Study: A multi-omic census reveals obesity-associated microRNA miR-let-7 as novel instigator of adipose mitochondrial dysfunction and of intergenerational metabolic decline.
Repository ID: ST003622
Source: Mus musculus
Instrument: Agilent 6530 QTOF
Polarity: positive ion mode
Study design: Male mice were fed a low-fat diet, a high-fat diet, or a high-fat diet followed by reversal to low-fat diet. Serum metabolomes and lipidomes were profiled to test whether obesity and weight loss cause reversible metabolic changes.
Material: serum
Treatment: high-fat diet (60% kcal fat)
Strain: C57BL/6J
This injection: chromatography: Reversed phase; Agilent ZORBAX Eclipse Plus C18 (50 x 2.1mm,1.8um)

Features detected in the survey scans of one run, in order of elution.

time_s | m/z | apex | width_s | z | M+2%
88 | 233.982 | 7.2e2 | 5 | - | -
88 | 166.086 | 3.6e3 | 2 | - | -
88 | 218.139 | 2.3e3 | 2 | - | -
88 | 178.125 | 1.0e3 | 4 | - | -
88 | 89.059 | 6.9e2 | 1 | - | -
88 | 136.048 | 8.1e2 | 3 | - | -
88 | 227.008 | 7.5e2 | 5 | - | -
88 | 161.004 | 7.2e2 | 6 | - | -
89 | 679.100 | 2.3e3 | 4 | - | -
89 | 134.081 | 2.0e3 | 6 | - | -
89 | 298.576 | 1.4e3 | 2 | - | -
89 | 348.069 | 1.3e3 | 8 | - | -
89 | 291.121 | 1.0e3 | 3 | - | -
89 | 662.085 | 6.8e2 | 3 | - | -
89 | 334.544 | 1.4e3 | 2 | - | -
89 | 689.057 | 1.4e3 | 4 | - | -
89 | 538.124 | 9.4e2 | 3 | - | -
89 | 765.051 | 8.1e2 | 2 | - | -
89 | 235.019 | 8.0e2 | 3 | - | -
89 | 755.087 | 7.4e2 | 4 | - | -
89 | 241.154 | 2.8e3 | 23 | - | -
89 | 275.567 | 2.6e3 | 3 | - | -
89 | 174.034 | 1.9e3 | 3 | - | -
89 | 409.084 | 1.5e3 | 3 | - | -
89 | 139.051 | 1.2e3 | 2 | - | -
89 | 179.048 | 1.0e3 | 4 | - | -
89 | 625.142 | 9.2e2 | 2 | 2 | -
89 | 185.039 | 8.0e2 | 6 | - | -
89 | 381.089 | 7.9e2 | 4 | - | -
89 | 733.108 | 7.4e2 | 3 | - | -
90 | 355.074 | 2.3e3 | 3 | - | -
90 | 242.119 | 1.9e3 | 2 | - | -
90 | 177.032 | 1.7e3 | 3 | - | -
90 | 659.113 | 1.4e3 | 4 | - | -
90 | 666.074 | 1.0e3 | 3 | - | -
90 | 126.065 | 4.2e3 | 2 | - | -
90 | 326.058 | 2.9e3 | 4 | 2 | -
90 | 298.568 | 1.1e3 | 4 | 2 | -
90 | 318.073 | 9.1e2 | 4 | - | -
90 | 243.041 | 8.2e2 | 2 | - | -
90 | 85.038 | 6.9e2 | 3 | - | -
90 | 233.112 | 1.4e3 | 3 | - | -
90 | 102.055 | 1.1e3 | 5 | - | -
90 | 711.118 | 1.1e3 | 4 | - | -
90 | 197.051 | 1.1e3 | 3 | - | -
90 | 673.090 | 8.9e2 | 4 | - | -
90 | 735.093 | 7.5e2 | 4 | - | -
91 | 110.036 | 2.7e3 | 4 | - | -
91 | 281.076 | 2.3e3 | 3 | - | -
91 | 199.070 | 1.9e3 | 3 | - | -
91 | 271.002 | 1.5e3 | 3 | - | -
91 | 91.019 | 1.1e3 | 3 | - | -
91 | 327.063 | 1.0e3 | 3 | - | -
91 | 110.034 | 2.9e3 | 3 | - | -
91 | 319.065 | 2.8e3 | 4 | - | -
91 | 303.058 | 2.0e3 | 3 | - | -
91 | 156.071 | 1.9e3 | 4 | - | -
91 | 348.990 | 1.7e3 | 3 | - | -
91 | 426.079 | 1.5e3 | 2 | - | -
91 | 190.082 | 1.5e3 | 2 | - | -
91 | 427.087 | 1.1e3 | 3 | - | -
91 | 133.518 | 8.4e2 | 2 | - | -
91 | 224.999 | 8.1e2 | 3 | - | -
91 | 632.122 | 7.6e2 | 2 | - | -
91 | 343.043 | 7.1e2 | 3 | - | -
91 | 229.976 | 3.5e3 | 3 | - | -
91 | 205.127 | 2.9e3 | 5 | - | -
91 | 306.154 | 1.8e3 | 3 | - | -
91 | 313.013 | 1.6e3 | 2 | - | -
91 | 297.040 | 1.3e3 | 3 | - | -
91 | 262.976 | 1.1e3 | 3 | - | -
91 | 111.532 | 8.7e2 | 3 | - | -
91 | 463.112 | 6.8e2 | 2 | - | -
91 | 397.050 | 6.7e2 | 2 | - | -
92 | 283.089 | 1.5e3 | 2 | - | -
92 | 197.006 | 1.4e3 | 3 | - | -
92 | 218.114 | 1.2e3 | 1 | - | -
92 | 325.040 | 1.2e3 | 3 | - | -
92 | 190.028 | 1.1e3 | 3 | - | -
92 | 125.529 | 9.6e2 | 3 | - | -
92 | 301.060 | 7.9e2 | 2 | - | -
92 | 240.097 | 3.8e3 | 3 | - | -
92 | 260.975 | 2.2e3 | 3 | - | -
92 | 136.051 | 1.5e3 | 1 | - | -
92 | 169.050 | 1.5e3 | 7 | - | -
92 | 192.069 | 1.4e3 | 2 | - | -
92 | 155.043 | 7.5e2 | 5 | - | -
92 | 215.135 | 9.7e2 | 2 | - | -
92 | 60.046 | 6.8e2 | 4 | - | -
93 | 198.094 | 9.3e2 | 4 | - | -
93 | 218.984 | 7.7e2 | 2 | - | -
93 | 162.075 | 2.8e3 | 4 | - | -
93 | 120.066 | 1.6e3 | 11 | - | -
93 | 123.061 | 1.0e3 | 2 | - | -
93 | 121.140 | 3.7e3 | 26 | 1 | -
93 | 315.131 | 8.0e2 | 2 | - | -
94 | 213.122 | 2.0e3 | 5 | - | -
94 | 134.078 | 1.1e3 | 3 | - | -
94 | 142.948 | 1.1e3 | 3 | - | -
94 | 151.051 | 8.7e2 | 5 | - | -
94 | 80.948 | 7.5e2 | 7 | - | -
94 | 252.009 | 6.8e2 | 6 | - | -
94 | 174.954 | 1.5e3 | 5 | - | -
94 | 202.029 | 1.4e3 | 15 | - | -
94 | 287.119 | 8.9e2 | 6 | - | -
94 | 156.067 | 1.9e3 | 2 | - | -
94 | 144.063 | 1.7e3 | 3 | - | -
94 | 175.014 | 1.3e3 | 3 | - | -
94 | 167.016 | 1.0e3 | 4 | - | -
94 | 170.013 | 7.5e2 | 2 | - | -
95 | 388.110 | 4.1e3 | 4 | 2 | -
95 | 186.075 | 1.2e3 | 10 | - | -
95 | 206.048 | 1.8e3 | 3 | - | -
95 | 123.056 | 9.9e2 | 3 | - | -
95 | 219.020 | 7.9e2 | 3 | - | -
95 | 85.028 | 7.5e2 | 9 | - | -
95 | 775.209 | 1.7e3 | 3 | 1 | 22
95 | 176.031 | 1.0e3 | 4 | - | -
96 | 402.124 | 1.0e3 | 3 | - | -
96 | 150.978 | 8.0e2 | 8 | - | -
96 | 215.138 | 7.7e2 | 3 | - | -
96 | 331.168 | 4.1e3 | 3 | 2 | -
96 | 208.154 | 3.6e3 | 2 | - | -
96 | 136.049 | 1.8e3 | 6 | - | -
96 | 329.030 | 1.4e3 | 3 | - | -
96 | 110.013 | 9.2e2 | 4 | - | -
96 | 359.062 | 8.9e2 | 4 | - | -
96 | 162.529 | 2.0e3 | 2 | - | -
96 | 661.321 | 1.9e3 | 2 | 1 | -
96 | 133.051 | 1.5e3 | 2 | - | -
96 | 289.043 | 1.1e3 | 2 | - | -
96 | 327.017 | 8.5e2 | 2 | - | -
97 | 325.017 | 1.5e3 | 3 | - | -
97 | 283.033 | 1.2e3 | 2 | - | -
97 | 306.154 | 1.2e3 | 2 | - | -
97 | 287.125 | 1.0e3 | 3 | - | -
97 | 511.128 | 9.8e2 | 2 | - | -
97 | 287.042 | 8.0e2 | 4 | - | -
97 | 513.103 | 7.7e2 | 2 | - | -
97 | 449.087 | 7.2e2 | 3 | - | -
97 | 387.012 | 9.2e2 | 3 | - | -
97 | 180.102 | 8.5e2 | 3 | - | -
97 | 105.055 | 2.2e3 | 2 | - | -
97 | 172.061 | 1.4e3 | 2 | - | -
98 | 366.120 | 1.5e3 | 3 | - | -
98 | 127.038 | 1.4e3 | 6 | - | -
98 | 224.128 | 1.3e3 | 11 | - | -
98 | 178.123 | 1.1e3 | 8 | - | -
98 | 188.037 | 9.5e2 | 3 | - | -
98 | 326.122 | 1.8e3 | 3 | 1 | -
98 | 98.984 | 1.7e3 | 8 | - | -
98 | 102.051 | 9.0e2 | 9 | - | -
99 | 238.094 | 1.8e3 | 2 | - | -
99 | 314.134 | 1.7e3 | 3 | - | -
99 | 103.039 | 1.1e3 | 10 | - | -
99 | 122.964 | 7.6e2 | 6 | - | -
99 | 419.314 | 7.5e2 | 22 | - | -
99 | 131.930 | 2.0e3 | 9 | - | -
99 | 146.072 | 8.9e2 | 4 | - | -
99 | 161.000 | 8.7e2 | 5 | - | -
99 | 273.159 | 6.9e2 | 2 | - | -
99 | 172.957 | 3.0e3 | 9 | - | -
99 | 383.095 | 1.1e3 | 1 | - | -
99 | 441.294 | 7.2e2 | 9 | - | -
99 | 378.136 | 7.2e2 | 3 | - | -
100 | 361.137 | 4.0e3 | 4 | 1 | -
100 | 456.232 | 9.7e2 | 1 | - | -
100 | 214.079 | 8.2e2 | 3 | - | -
100 | 304.137 | 1.7e3 | 3 | - | -
100 | 144.066 | 1.1e3 | 3 | - | -
100 | 223.993 | 7.7e2 | 6 | - | -
100 | 292.119 | 1.2e3 | 3 | - | -
100 | 959.961 | 7.4e2 | 16 | - | -
100 | 72.938 | 7.2e2 | 1 | - | -
100 | 133.026 | 7.2e2 | 4 | - | -
100 | 118.174 | 7.0e2 | 6 | - | -
101 | 322.128 | 1.9e3 | 4 | - | -
101 | 192.122 | 2.3e3 | 2 | - | -
101 | 233.115 | 2.1e3 | 4 | - | -
101 | 262.143 | 1.1e3 | 2 | - | -
101 | 377.110 | 1.0e3 | 2 | - | -
101 | 614.158 | 8.7e2 | 2 | - | -
101 | 590.170 | 7.4e2 | 3 | - | -
102 | 77.039 | 3.9e3 | 3 | - | -
102 | 95.049 | 3.3e3 | 3 | - | -
102 | 363.155 | 3.0e3 | 2 | - | -
102 | 598.148 | 2.9e3 | 2 | 1 | -
102 | 278.124 | 2.9e3 | 4 | 1 | -
102 | 582.175 | 2.8e3 | 2 | 1 | -
102 | 568.187 | 2.6e3 | 3 | - | -
102 | 266.037 | 1.5e3 | 4 | - | -
102 | 103.052 | 1.5e3 | 2 | - | -
102 | 107.085 | 1.2e3 | 4 | - | -
102 | 620.130 | 9.6e2 | 2 | - | -
102 | 108.079 | 8.5e2 | 3 | - | -
102 | 169.054 | 8.0e2 | 4 | - | -
102 | 566.197 | 7.2e2 | 2 | - | -
102 | 483.103 | 6.9e2 | 3 | - | -
102 | 220.037 | 4.3e3 | 2 | 1 | -
102 | 453.053 | 2.9e3 | 4 | - | -
102 | 175.119 | 2.6e3 | 3 | - | -
102 | 417.075 | 2.2e3 | 2 | - | -
102 | 282.007 | 2.2e3 | 3 | 1 | -
102 | 749.259 | 1.9e3 | 2 | - | -
102 | 120.060 | 1.7e3 | 2 | - | -
102 | 266.033 | 1.4e3 | 3 | - | -
102 | 163.061 | 7.8e2 | 5 | - | -
102 | 112.051 | 2.3e3 | 3 | - | -
102 | 385.136 | 1.6e3 | 3 | - | -
102 | 401.102 | 1.4e3 | 3 | - | -
102 | 455.047 | 1.3e3 | 3 | - | -
102 | 597.142 | 8.5e2 | 3 | - | -
103 | 453.049 | 2.9e3 | 4 | - | -
103 | 258.107 | 2.1e3 | 3 | - | -
103 | 296.066 | 1.2e3 | 3 | - | -
103 | 227.060 | 1.1e3 | 2 | - | -
103 | 156.069 | 1.0e3 | 2 | - | -
103 | 273.977 | 7.0e2 | 5 | - | -
103 | 280.091 | 3.9e3 | 3 | 1 | -
103 | 226.046 | 3.0e3 | 4 | - | -
103 | 271.977 | 1.7e3 | 5 | - | -
103 | 284.114 | 1.0e3 | 3 | - | -
103 | 124.085 | 9.0e2 | 5 | - | -
103 | 185.037 | 7.7e2 | 3 | - | -
104 | 353.134 | 2.2e3 | 2 | - | -
104 | 121.139 | 3.9e3 | 4 | - | -
104 | 84.960 | 9.9e2 | 9 | - | -
104 | 348.163 | 8.4e2 | 2 | - | -
104 | 188.127 | 6.9e2 | 2 | - | -
105 | 97.969 | 1.6e3 | 12 | - | -
105 | 178.121 | 1.2e3 | 16 | - | -
105 | 113.034 | 7.9e2 | 2 | - | -
105 | 130.007 | 2.2e3 | 7 | - | -
105 | 126.018 | 1.6e3 | 3 | - | -
105 | 167.013 | 1.3e3 | 9 | - | -
105 | 128.069 | 8.1e2 | 5 | - | -
105 | 102.013 | 2.6e3 | 14 | - | -
105 | 206.102 | 1.2e3 | 4 | - | -
105 | 202.027 | 8.7e2 | 6 | - | -
105 | 113.030 | 8.3e2 | 4 | - | -
105 | 305.095 | 7.6e2 | 3 | - | -
105 | 133.928 | 6.8e2 | 5 | - | -
106 | 172.957 | 3.0e3 | 5 | - | -
106 | 228.086 | 1.9e3 | 4 | - | -
106 | 103.041 | 1.0e3 | 3 | - | -
106 | 156.064 | 9.6e2 | 3 | - | -
106 | 81.938 | 8.4e2 | 5 | - | -
106 | 125.986 | 3.9e3 | 11 | - | -
106 | 194.115 | 2.4e3 | 3 | - | -
106 | 158.963 | 2.2e3 | 6 | 1 | -
106 | 81.521 | 1.9e3 | 12 | - | -
106 | 265.021 | 7.3e2 | 4 | - | -
106 | 327.077 | 7.2e2 | 3 | - | -
106 | 221.092 | 3.7e3 | 3 | - | -
106 | 154.971 | 1.0e3 | 3 | - | -
106 | 110.010 | 9.1e2 | 4 | - | -
107 | 89.508 | 2.5e3 | 6 | - | -
107 | 131.930 | 1.9e3 | 14 | - | -
107 | 179.991 | 1.7e3 | 5 | - | -
107 | 144.061 | 1.6e3 | 3 | - | -
107 | 98.984 | 1.5e3 | 5 | - | -
107 | 371.605 | 1.0e3 | 3 | - | -
107 | 151.036 | 9.3e2 | 5 | - | -
107 | 130.525 | 7.6e2 | 2 | - | -
107 | 116.975 | 1.3e3 | 5 | - | -
107 | 307.084 | 1.1e3 | 6 | - | -
107 | 188.093 | 1.5e3 | 2 | - | -
107 | 186.076 | 9.5e2 | 3 | - | -
108 | 159.026 | 9.3e2 | 5 | - | -
108 | 233.023 | 8.8e2 | 1 | - | -
108 | 158.078 | 7.7e2 | 3 | - | -
108 | 90.505 | 8.2e2 | 5 | - | -
109 | 176.066 | 2.3e3 | 3 | - | -
109 | 69.071 | 1.5e3 | 3 | - | -
109 | 243.980 | 7.9e2 | 2 | - | -
109 | 447.207 | 7.1e2 | 3 | - | -
109 | 435.142 | 2.2e3 | 2 | - | -
109 | 353.093 | 1.8e3 | 2 | - | -
109 | 427.162 | 1.6e3 | 3 | - | -
109 | 419.170 | 1.5e3 | 3 | - | -
109 | 174.125 | 1.4e3 | 3 | - | -
109 | 405.180 | 1.3e3 | 2 | - | -
109 | 536.273 | 1.0e3 | 2 | - | -
109 | 479.109 | 9.2e2 | 2 | - | -
109 | 280.033 | 8.2e2 | 2 | - | -
109 | 457.122 | 7.6e2 | 3 | - | -
109 | 523.208 | 6.8e2 | 3 | - | -
109 | 324.996 | 6.7e2 | 2 | - | -
109 | 304.048 | 2.6e3 | 3 | - | -
109 | 392.112 | 2.3e3 | 3 | - | -
109 | 326.029 | 1.6e3 | 4 | - | -
109 | 55.019 | 1.1e3 | 3 | - | -
109 | 174.954 | 1.1e3 | 5 | - | -
109 | 211.984 | 1.0e3 | 4 | - | -
109 | 221.995 | 1.0e3 | 5 | - | -
109 | 272.096 | 1.0e3 | 3 | - | -
109 | 215.983 | 9.4e2 | 1 | - | -
109 | 302.044 | 9.3e2 | 4 | - | -
110 | 288.076 | 2.8e3 | 3 | - | -
110 | 119.035 | 2.2e3 | 4 | - | -
110 | 73.028 | 1.7e3 | 3 | - | -
110 | 414.093 | 1.3e3 | 3 | - | -
110 | 115.077 | 1.1e3 | 3 | - | -
110 | 90.504 | 1.0e3 | 6 | - | -
110 | 141.015 | 3.4e3 | 4 | - | -
110 | 255.003 | 2.7e3 | 6 | - | -
110 | 322.107 | 2.4e3 | 3 | - | -
110 | 156.982 | 2.1e3 | 6 | - | -
110 | 259.031 | 1.8e3 | 3 | - | -
110 | 175.117 | 1.7e3 | 5 | - | -
110 | 303.007 | 1.6e3 | 3 | - | -
110 | 289.972 | 1.5e3 | 4 | - | -
110 | 441.080 | 1.2e3 | 4 | - | -
110 | 414.097 | 1.2e3 | 2 | - | -
110 | 379.046 | 3.5e3 | 3 | - | -
110 | 113.963 | 2.0e3 | 5 | - | -
110 | 331.005 | 7.0e2 | 4 | - | -
110 | 212.982 | 6.8e2 | 3 | - | -
111 | 214.995 | 1.4e3 | 3 | - | -
111 | 353.014 | 1.4e3 | 4 | - | -
111 | 312.965 | 8.8e2 | 4 | - | -
111 | 184.983 | 8.6e2 | 11 | - | -
111 | 126.023 | 8.2e2 | 4 | - | -
111 | 231.169 | 7.6e2 | 5 | - | -
111 | 120.066 | 7.3e2 | 9 | - | -
111 | 337.045 | 6.9e2 | 2 | - | -
111 | 182.029 | 1.3e3 | 6 | - | -
111 | 198.006 | 2.2e3 | 6 | - | -
111 | 111.016 | 1.0e3 | 5 | - | -
112 | 188.998 | 1.8e3 | 4 | - | -
112 | 238.980 | 1.3e3 | 2 | - | -
112 | 230.156 | 9.8e2 | 13 | - | -
112 | 186.078 | 9.7e2 | 5 | - | -
112 | 230.984 | 8.1e2 | 5 | - | -
112 | 212.985 | 7.2e2 | 4 | - | -
112 | 230.024 | 2.4e3 | 6 | - | -
112 | 245.161 | 1.5e3 | 3 | - | -
112 | 262.126 | 1.5e3 | 4 | - | -
112 | 353.021 | 1.0e3 | 3 | - | -
112 | 262.130 | 1.4e3 | 3 | - | -
112 | 233.021 | 8.0e2 | 3 | - | -
113 | 316.137 | 3.9e3 | 4 | 1 | -
113 | 361.137 | 2.7e3 | 3 | 1 | -
113 | 241.155 | 1.9e3 | 8 | - | -
113 | 288.200 | 7.9e2 | 3 | - | -
113 | 142.955 | 7.1e2 | 3 | - | -
113 | 121.139 | 3.8e3 | 14 | - | -
113 | 154.049 | 3.5e3 | 3 | - | -
113 | 90.055 | 2.6e3 | 3 | - | -
113 | 129.066 | 2.6e3 | 3 | - | -
113 | 81.521 | 1.7e3 | 6 | - | -
113 | 179.993 | 1.0e3 | 3 | - | -
113 | 185.036 | 9.1e2 | 2 | - | -
113 | 130.080 | 7.9e2 | 6 | - | -
113 | 154.048 | 3.2e3 | 3 | - | -
113 | 135.004 | 9.5e2 | 6 | - | -
113 | 86.061 | 9.4e2 | 2 | - | -
114 | 144.063 | 8.9e2 | 4 | - | -
114 | 224.128 | 1.3e3 | 7 | - | -
114 | 269.240 | 1.1e3 | 2 | - | -
114 | 277.149 | 1.0e3 | 4 | - | -
114 | 290.086 | 2.9e3 | 3 | - | -
115 | 247.048 | 2.8e3 | 3 | - | -
115 | 221.024 | 1.1e3 | 3 | - | -
115 | 188.053 | 7.0e2 | 2 | - | -
115 | 351.089 | 2.5e3 | 2 | - | -
115 | 147.109 | 1.4e3 | 5 | - | -
115 | 69.034 | 8.4e2 | 4 | - | -
115 | 186.075 | 7.6e2 | 9 | - | -
115 | 195.996 | 7.2e2 | 8 | - | -
115 | 337.107 | 4.0e3 | 3 | - | -
115 | 200.000 | 3.7e3 | 3 | - | -
115 | 61.008 | 2.3e3 | 5 | - | -
115 | 189.009 | 2.1e3 | 2 | - | -
115 | 216.047 | 1.1e3 | 4 | - | -
115 | 293.047 | 9.0e2 | 3 | - | -
115 | 150.056 | 8.9e2 | 4 | - | -
115 | 147.024 | 7.3e2 | 2 | - | -
116 | 127.037 | 4.0e3 | 3 | - | -
116 | 241.027 | 2.7e3 | 3 | - | -
116 | 145.049 | 2.4e3 | 7 | - | -
116 | 105.054 | 1.9e3 | 3 | - | -
116 | 275.048 | 1.6e3 | 3 | - | -
116 | 43.019 | 1.1e3 | 3 | - | -
116 | 185.041 | 1.0e3 | 2 | - | -
116 | 184.027 | 1.0e3 | 4 | - | -
116 | 219.042 | 9.7e2 | 3 | - | -
116 | 133.009 | 9.2e2 | 3 | - | -
116 | 204.979 | 7.4e2 | 3 | - | -
116 | 455.087 | 6.9e2 | 3 | - | -
116 | 175.018 | 2.7e3 | 4 | - | -
116 | 188.048 | 1.1e3 | 2 | - | -
116 | 144.064 | 9.2e2 | 3 | - | -
116 | 164.993 | 7.5e2 | 2 | - | -
116 | 215.013 | 7.1e2 | 6 | - | -
116 | 128.070 | 7.0e2 | 7 | - | -
116 | 237.086 | 8.6e2 | 3 | - | -
116 | 198.002 | 7.8e2 | 2 | - | -
117 | 158.079 | 1.1e3 | 2 | - | -
117 | 224.131 | 9.0e2 | 3 | - | -
